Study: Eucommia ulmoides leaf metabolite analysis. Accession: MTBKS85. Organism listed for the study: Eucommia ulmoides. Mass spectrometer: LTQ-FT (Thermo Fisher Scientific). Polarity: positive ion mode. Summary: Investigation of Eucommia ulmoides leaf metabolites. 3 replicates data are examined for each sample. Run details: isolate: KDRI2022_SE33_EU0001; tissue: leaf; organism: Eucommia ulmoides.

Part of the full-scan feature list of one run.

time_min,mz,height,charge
14.20,1366.522,1.2e4,-
14.23,675.237,3.8e4,-
14.23,292.103,2.1e4,-
14.27,297.112,2.7e4,-
14.27,1020.394,2.4e4,-
14.27,603.208,2.2e4,-
14.27,449.181,1.5e4,-
14.27,985.357,1.2e4,-
14.30,370.116,1.6e4,-
14.37,665.227,2.1e4,-
14.37,674.267,1.8e4,-
14.37,692.245,1.5e4,-
14.37,293.102,1.5e4,-
14.40,378.035,7.2e4,-
14.40,692.277,7.2e4,-
14.40,697.233,5.4e4,1
14.40,308.001,3.3e4,-
14.40,907.294,3.0e4,1
14.40,1231.927,2.9e4,-
14.40,385.090,2.8e4,-
14.40,309.998,2.1e4,-
14.40,604.293,1.9e4,-
14.40,1101.699,1.6e4,-
14.40,1043.361,1.5e4,-
14.40,394.171,1.4e4,-
14.40,712.199,1.2e4,1
14.44,737.252,4.8e4,1
14.44,355.135,4.0e4,-
14.44,701.230,4.0e4,-
14.44,759.233,3.8e4,1
14.44,539.672,3.6e4,-
14.44,366.107,2.9e4,-
14.44,754.278,2.8e4,-
14.44,719.240,2.1e4,-
14.44,734.230,1.8e4,-
14.44,373.113,1.7e4,-
14.44,811.420,1.7e4,-
14.44,413.106,1.5e4,-
14.47,591.227,1.5e4,-
14.47,633.237,1.5e4,-
